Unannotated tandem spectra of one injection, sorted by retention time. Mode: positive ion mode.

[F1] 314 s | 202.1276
#mass/charge	Rel. Int.
131.981	42
142.018	42
144.031	100
157.136	44
160.029	74
173.109	58
180.048	37
191.120	55
196.071	58
202.127	57

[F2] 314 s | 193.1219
#mass/charge	Rel. Int.
119.002	54
135.049	15
162.042	36
165.159	44
169.105	29
174.971	100
178.040	72
183.165	68
184.108	89
193.121	65

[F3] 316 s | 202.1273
#mass/charge	Rel. Int.
116.004	57
144.029	54
177.976	41
180.054	100
192.059	23

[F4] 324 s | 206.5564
#mass/charge	Rel. Int.
105.033	100
160.994	17
178.121	6
179.005	21
186.043	9
195.047	15
195.164	7
197.008	6
198.010	7
204.054	26

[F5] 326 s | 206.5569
#mass/charge	Rel. Int.
77.039	8
100.990	11
105.034	100
106.034	15
181.008	16
195.046	24
195.143	11
197.192	9
200.993	6
204.052	44

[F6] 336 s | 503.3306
#mass/charge	Rel. Int.
103.074	60
117.091	100
118.092	21
133.086	54
147.102	45
161.116	18
162.119	18
191.126	22
205.141	21
503.334	45

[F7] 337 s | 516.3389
#mass/charge	Rel. Int.
89.062	41
103.074	35
117.093	82
133.088	100
175.129	35
177.112	83
235.152	42
249.168	40
514.291	66
514.784	36

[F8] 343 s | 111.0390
#mass/charge	Rel. Int.
79.020	52
97.028	100
100.032	45

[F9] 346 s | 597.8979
#mass/charge	Rel. Int.
103.074	70
117.090	100
131.106	40
147.104	48
161.120	39
177.110	69
261.103	33
339.232	35
563.344	32
595.288	42

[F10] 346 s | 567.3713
#mass/charge	Rel. Int.
89.058	22
103.076	62
117.091	100
131.107	32
133.087	32
147.103	30
161.121	29
177.115	21
337.218	17
431.267	26

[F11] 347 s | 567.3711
#mass/charge	Rel. Int.
103.074	32
117.092	100
118.095	22
131.106	25
133.086	43
147.104	40
161.116	36
175.129	24
267.177	17
361.228	18

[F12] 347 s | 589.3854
#mass/charge	Rel. Int.
103.076	65
117.092	100
131.104	28
133.084	31
175.139	28
177.112	30
191.127	25
239.157	21
587.368	24
589.391	27

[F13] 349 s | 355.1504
#mass/charge	Rel. Int.
95.084	7
142.941	10
202.106	6
245.069	5
271.124	5
288.141	8
313.179	5
337.157	5
353.271	8
355.152	100

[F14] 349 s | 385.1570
#mass/charge	Rel. Int.
223.143	8
243.161	11
261.170	16
281.876	8
287.192	24
305.197	13
349.131	12
367.143	81
368.155	20
385.156	100

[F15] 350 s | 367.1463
#mass/charge	Rel. Int.
195.094	11
225.156	17
243.166	57
261.176	25
263.122	12
269.181	12
287.189	100
288.198	14
305.201	25
367.146	94

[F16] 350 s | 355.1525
#mass/charge	Rel. Int.
194.950	13
245.066	12
270.241	16
272.252	14
277.109	15
308.038	16
310.223	14
341.179	15
353.263	17
355.150	100

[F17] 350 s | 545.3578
#mass/charge	Rel. Int.
117.089	100
124.086	24
125.110	30
134.092	24
176.134	23
178.117	25
293.191	28
530.271	27
543.002	24
543.327	41

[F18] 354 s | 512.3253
#mass/charge	Rel. Int.
103.079	30
117.089	24
147.100	28
206.128	21
219.152	18
265.947	20
488.808	21
509.328	36
509.837	23
512.323	100

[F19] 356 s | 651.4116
#mass/charge	Rel. Int.
117.086	1
131.107	2
337.106	3
338.266	100
339.269	14
353.205	1
648.401	1
648.928	2
649.417	3
651.411	22

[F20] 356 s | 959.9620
#mass/charge	Rel. Int.
131.071	7
338.267	19
558.532	6
645.425	5
771.820	6
817.118	6
851.699	6
904.662	5
957.632	100
959.952	8

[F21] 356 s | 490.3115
#mass/charge	Rel. Int.
163.086	20
298.274	32
335.255	19
342.234	26
344.250	26
388.739	18
482.206	18
487.830	18
488.348	20
490.316	100

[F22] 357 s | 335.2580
#mass/charge	Rel. Int.
88.073	33
106.087	35
220.165	23
277.175	23
285.172	39
287.167	29
298.274	86
303.186	37
333.264	50
335.253	100

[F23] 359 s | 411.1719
#mass/charge	Rel. Int.
225.154	12
241.145	9
243.161	13
261.174	6
287.188	14
313.208	13
331.212	20
349.224	11
393.162	38
411.172	100

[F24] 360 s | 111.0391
#mass/charge	Rel. Int.
90.524	100
91.025	54
99.535	57

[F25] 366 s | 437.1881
#mass/charge	Rel. Int.
243.161	23
287.188	11
305.201	7
331.213	13
341.264	11
349.220	7
357.235	8
375.241	25
419.188	11
437.186	100

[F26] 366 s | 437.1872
#mass/charge	Rel. Int.
243.165	14
261.175	12
331.215	18
341.264	12
357.240	13
365.151	8
375.239	26
419.172	24
421.225	9
437.188	100

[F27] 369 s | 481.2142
#mass/charge	Rel. Int.
243.164	9
261.173	9
287.188	6
331.219	9
357.228	7
375.243	12
401.259	11
402.260	6
419.268	14
481.214	100

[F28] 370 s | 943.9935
#mass/charge	Rel. Int.
99.045	8
401.331	8
419.268	15
481.212	48
482.214	12
620.298	8
668.381	7
697.845	8
941.578	8
943.993	100

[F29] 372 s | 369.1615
#mass/charge	Rel. Int.
107.091	18
143.001	13
172.945	15
190.954	15
208.962	40
235.898	10
310.279	8
347.207	10
349.180	10
369.163	100

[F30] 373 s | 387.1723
#mass/charge	Rel. Int.
179.073	15
190.951	15
251.175	16
285.151	13
333.137	26
351.155	32
369.160	100
370.158	23
371.165	14
387.168	53

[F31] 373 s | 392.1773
#mass/charge	Rel. Int.
105.069	45
149.025	93
190.954	95
208.965	72
229.084	45
299.266	59
359.283	52
369.162	89
370.162	100
387.169	46

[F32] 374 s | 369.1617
#mass/charge	Rel. Int.
172.943	38
190.952	31
202.952	31
235.158	33
271.156	36
343.218	32
346.039	30
351.353	36
367.372	31
369.163	100

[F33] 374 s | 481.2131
#mass/charge	Rel. Int.
97.062	17
227.200	19
259.164	19
283.171	16
321.907	19
419.168	21
419.267	22
474.759	17
479.299	23
481.219	100

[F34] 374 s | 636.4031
#mass/charge	Rel. Int.
89.060	50
103.075	64
277.178	34
309.358	33
356.419	32
514.402	32
520.360	34
621.130	37
633.407	44
636.401	100

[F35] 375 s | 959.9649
#mass/charge	Rel. Int.
389.718	63
401.270	76
440.391	43
453.249	43
477.840	46
525.242	78
652.116	47
705.039	41
958.053	43
959.963	100

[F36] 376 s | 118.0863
#mass/charge	Rel. Int.
101.021	9
118.086	100

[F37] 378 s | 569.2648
#mass/charge	Rel. Int.
227.203	9
233.071	7
251.076	6
277.101	6
401.259	6
445.283	9
489.314	20
490.318	6
567.219	5
569.268	100

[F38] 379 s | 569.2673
#mass/charge	Rel. Int.
133.084	6
189.045	7
207.057	8
233.071	9
375.258	6
445.279	7
489.317	19
490.310	13
567.211	8
569.268	100

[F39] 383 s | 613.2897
#mass/charge	Rel. Int.
147.104	18
233.065	26
375.712	19
401.253	26
533.331	32
547.346	18
562.305	17
566.840	17
610.391	23
613.293	100

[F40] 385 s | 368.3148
#mass/charge	Rel. Int.
106.078	93
227.070	87
263.078	90
272.155	78
301.090	73
307.266	81
307.294	73
310.045	95
319.679	69
359.097	100

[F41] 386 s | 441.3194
#mass/charge	Rel. Int.
107.090	13
123.120	13
181.023	12
221.134	12
283.167	17
367.168	13
424.219	17
438.759	13
439.177	14
441.317	100

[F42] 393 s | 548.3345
#mass/charge	Rel. Int.
227.201	73
228.207	15
279.176	5
377.220	8
387.230	5
545.363	59
545.816	5
545.871	11
546.368	29
548.334	100

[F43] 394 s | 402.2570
#mass/charge	Rel. Int.
81.081	5
89.058	6
161.996	5
277.091	10
309.186	6
377.754	6
392.296	8
399.751	8
400.306	7
402.257	100

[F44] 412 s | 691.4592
#mass/charge	Rel. Int.
133.084	1
177.115	1
189.097	1
309.270	1
359.011	1
435.228	1
472.373	1
564.269	1
689.439	1
691.459	100

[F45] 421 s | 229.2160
#mass/charge	Rel. Int.
85.098	58
97.104	56
111.076	60
121.087	62
159.141	69
205.127	100
210.991	44

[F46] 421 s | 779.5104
#mass/charge	Rel. Int.
109.069	1
189.124	1
293.210	1
449.249	1
456.796	1
465.219	1
523.264	2
551.091	1
628.711	1
779.511	100

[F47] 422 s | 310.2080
#mass/charge	Rel. Int.
182.102	5
202.122	6
209.133	4
237.098	4
238.148	4
273.151	5
274.180	12
275.182	5
289.119	5
310.210	100

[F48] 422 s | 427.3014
#mass/charge	Rel. Int.
110.099	11
151.097	28
162.023	10
179.142	12
218.792	13
223.160	10
347.316	44
408.270	11
425.248	19
427.306	100

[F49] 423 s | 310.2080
#mass/charge	Rel. Int.
110.047	4
202.120	11
209.132	7
219.086	5
229.147	5
231.154	5
253.154	5
274.176	19
290.902	5
310.207	100

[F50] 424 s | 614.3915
#mass/charge	Rel. Int.
103.077	6
251.078	7
254.137	6
255.229	38
256.235	6
257.249	11
299.254	8
465.235	6
612.403	8
614.393	100

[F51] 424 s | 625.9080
#mass/charge	Rel. Int.
147.100	41
255.230	100
267.163	28
283.259	30
461.146	30
491.372	29
593.369	32
600.880	38
611.467	34
625.909	29

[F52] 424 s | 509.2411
#mass/charge	Rel. Int.
242.249	10
289.206	11
316.227	14
359.245	16
403.275	12
404.276	19
429.288	13
447.301	47
464.753	10
509.248	100

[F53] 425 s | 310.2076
#mass/charge	Rel. Int.
109.104	5
123.079	7
149.129	7
161.049	6
219.096	9
255.896	6
257.104	8
274.182	18
275.123	5
310.209	100

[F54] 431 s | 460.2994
#mass/charge	Rel. Int.
103.075	13
133.087	14
177.113	11
255.231	100
256.236	22
283.264	24
444.247	43
457.329	14
458.314	14
460.298	60

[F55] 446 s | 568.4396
#mass/charge	Rel. Int.
111.114	2
115.076	2
147.104	2
225.117	2
255.232	100
256.236	25
257.240	4
317.715	2
565.407	2
568.441	71

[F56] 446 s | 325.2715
#mass/charge	Rel. Int.
137.090	5
193.123	11
227.025	11
245.232	9
268.808	6
285.278	7
306.156	8
323.257	8
325.270	100

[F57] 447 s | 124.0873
#mass/charge	Rel. Int.
123.091	16
124.086	100
124.113	7
124.353	6

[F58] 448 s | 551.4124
#mass/charge	Rel. Int.
104.080	7
191.131	7
209.114	7
255.233	100
256.238	9
283.275	9
309.272	9
330.379	7
343.279	9
528.005	12

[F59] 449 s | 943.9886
#mass/charge	Rel. Int.
157.130	8
256.226	11
268.857	8
380.067	11
763.345	8
807.521	8
872.178	10
892.564	9
940.621	22
943.996	100

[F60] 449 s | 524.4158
#mass/charge	Rel. Int.
103.076	6
147.103	2
148.107	2
199.151	2
255.232	100
256.233	24
498.486	2
510.392	2
517.297	2
524.417	44

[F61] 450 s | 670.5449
#mass/charge	Rel. Int.
131.108	17
149.119	20
177.111	22
203.160	12
204.167	14
275.218	20
347.286	21
653.516	61
654.529	25
670.542	100

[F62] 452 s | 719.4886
#mass/charge	Rel. Int.
89.056	1
155.180	1
238.170	2
435.225	2
481.019	1
483.956	1
716.465	3
716.965	5
717.475	4
719.491	100

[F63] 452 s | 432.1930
#mass/charge	Rel. Int.
252.068	7
266.075	9
274.064	7
286.033	5
300.045	8
302.058	15
331.097	5
332.088	4
430.293	4
432.192	100

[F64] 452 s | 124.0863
#mass/charge	Rel. Int.
97.073	10
124.087	100

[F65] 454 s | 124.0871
#mass/charge	Rel. Int.
107.059	7
124.088	100

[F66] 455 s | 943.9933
#mass/charge	Rel. Int.
142.093	8
233.079	8
269.245	9
604.476	7
671.925	9
807.031	7
939.619	13
940.650	11
941.615	11
943.993	100

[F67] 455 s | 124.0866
#mass/charge	Rel. Int.
123.086	11
123.840	6
124.037	8
124.086	100

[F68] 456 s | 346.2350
#mass/charge	Rel. Int.
147.044	8
183.098	9
201.073	8
237.094	7
237.144	12
238.148	11
265.179	7
269.244	23
310.210	15
346.235	100

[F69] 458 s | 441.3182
#mass/charge	Rel. Int.
80.950	11
184.893	10
207.140	18
221.118	10
269.178	13
367.284	33
371.184	10
439.315	38
439.409	11
441.323	100

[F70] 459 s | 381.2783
#mass/charge	Rel. Int.
218.106	8
240.849	4
328.798	4
331.216	6
339.220	6
363.926	5
379.062	8
381.281	100

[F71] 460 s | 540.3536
#mass/charge	Rel. Int.
133.088	5
141.168	4
239.152	3
254.138	9
417.238	5
498.487	3
537.343	5
537.883	5
538.294	5
540.357	100

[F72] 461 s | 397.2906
#mass/charge	Rel. Int.
132.104	12
173.094	8
189.001	7
227.202	10
242.850	7
296.295	9
337.189	11
375.691	11
395.301	10
397.290	100

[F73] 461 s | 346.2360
#mass/charge	Rel. Int.
86.107	21
147.111	26
237.141	22
238.159	24
280.176	23
283.266	100
284.270	50
291.149	21
310.211	52
310.710	18

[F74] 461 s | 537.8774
#mass/charge	Rel. Int.
133.086	73
156.194	54
221.146	100
225.256	42
277.160	43
298.279	53
342.237	45
417.249	46
535.342	82
535.824	47

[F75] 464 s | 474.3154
#mass/charge	Rel. Int.
89.059	5
147.115	3
175.096	4
222.140	3
351.201	9
419.255	3
437.235	5
463.247	3
471.316	5
474.316	100

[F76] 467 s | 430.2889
#mass/charge	Rel. Int.
89.063	10
109.100	9
113.133	10
162.018	18
232.212	11
287.144	10
302.055	8
414.253	13
428.277	13
430.293	100

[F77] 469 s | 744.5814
#mass/charge	Rel. Int.
89.056	3
133.087	11
184.888	4
221.140	4
225.254	5
309.277	5
382.241	3
727.562	9
728.573	3
744.582	100

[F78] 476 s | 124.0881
#mass/charge	Rel. Int.
123.091	13
124.036	8
124.087	100
124.502	1

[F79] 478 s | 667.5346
#mass/charge	Rel. Int.
145.119	70
147.127	15
163.132	19
217.180	100
235.188	30
289.240	50
307.251	20
361.291	24
362.297	18
667.541	32

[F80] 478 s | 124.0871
#mass/charge	Rel. Int.
97.075	10
124.088	100

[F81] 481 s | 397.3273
#mass/charge	Rel. Int.
137.149	11
157.003	7
226.057	10
237.047	6
287.073	11
350.213	8
378.862	9
391.275	9
395.313	8
397.328	100

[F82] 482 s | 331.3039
#mass/charge	Rel. Int.
113.072	18
181.085	16
219.872	15
252.277	15
257.068	15
285.816	17
291.024	18
313.340	17
329.329	19
331.306	100

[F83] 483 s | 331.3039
#mass/charge	Rel. Int.
85.099	88
133.975	66
136.081	94
296.848	43
313.296	100
313.343	65
314.296	57
329.322	55

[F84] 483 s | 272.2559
#mass/charge	Rel. Int.
104.066	100
234.138	73

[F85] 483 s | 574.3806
#mass/charge	Rel. Int.
99.083	4
101.096	4
117.118	4
158.128	4
206.151	6
331.227	4
353.297	4
568.365	6
572.427	6
574.389	100

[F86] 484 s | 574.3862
#mass/charge	Rel. Int.
99.080	13
142.018	8
157.124	14
181.036	10
409.310	10
435.311	7
529.996	7
561.380	7
572.327	10
574.387	100

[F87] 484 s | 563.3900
#mass/charge	Rel. Int.
81.031	55
157.121	100
173.125	25
175.227	24
367.895	30
371.240	27
447.327	23
527.354	24
561.382	26
561.424	26

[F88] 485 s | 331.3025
#mass/charge	Rel. Int.
79.019	17
117.074	18
121.066	22
135.079	9
190.970	22
275.253	9
295.174	10
314.308	13
329.163	13
331.303	100

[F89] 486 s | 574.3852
#mass/charge	Rel. Int.
157.124	17
158.129	9
193.120	12
322.220	11
335.213	12
429.285	9
571.423	21
571.908	18
572.424	14
574.385	100

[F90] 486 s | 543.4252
#mass/charge	Rel. Int.
169.962	4
206.094	4
311.308	3
416.337	4
457.328	4
527.449	3
528.988	5
540.464	5
541.375	6
543.423	100

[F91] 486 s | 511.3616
#mass/charge	Rel. Int.
82.944	12
107.082	10
119.086	12
161.142	10
283.247	15
330.854	10
371.176	10
451.250	9
467.130	10
511.361	100

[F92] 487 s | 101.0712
#mass/charge	Rel. Int.
99.530	76
101.071	100

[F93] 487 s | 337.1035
#mass/charge	Rel. Int.
332.853	11
335.185	12
337.106	100

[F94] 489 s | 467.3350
#mass/charge	Rel. Int.
205.191	4
215.184	12
242.206	4
284.264	6
312.820	5
354.317	4
412.941	5
443.804	5
465.375	16
467.336	100

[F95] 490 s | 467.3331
#mass/charge	Rel. Int.
185.892	21
203.020	18
292.067	22
323.724	19
383.330	13
411.323	19
448.772	18
449.250	17
465.367	14
467.337	100

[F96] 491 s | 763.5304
#mass/charge	Rel. Int.
233.174	13
285.810	13
333.010	12
423.337	12
677.374	12
720.992	15
733.454	12
747.544	13
761.518	25
763.533	100

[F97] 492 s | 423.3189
#mass/charge	Rel. Int.
153.058	10
201.023	5
206.198	5
221.023	5
359.210	5
378.783	5
395.232	7
402.239	9
421.335	6
423.318	100

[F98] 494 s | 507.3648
#mass/charge	Rel. Int.
195.096	9
249.047	11
311.294	12
336.823	9
407.341	9
458.710	8
479.869	7
489.406	14
504.370	8
507.367	100

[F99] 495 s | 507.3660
#mass/charge	Rel. Int.
95.084	6
195.103	7
313.271	14
432.732	5
450.322	4
463.894	5
491.208	11
491.279	5
505.382	7
507.367	100

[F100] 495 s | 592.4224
#mass/charge	Rel. Int.
99.083	44
115.077	43
157.121	100
175.132	69
176.132	56
215.160	41
233.174	87
291.207	34
429.276	33
487.322	45

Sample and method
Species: Homo sapiens
Instrument: maXis
Method: C18 reverse phase, ESI positive, maXis
Extract: ethanol-water 1:1
Material: facial skin swab
Clinical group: healthy
Data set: Shiseido skin samples
Tags: skin, beauty products
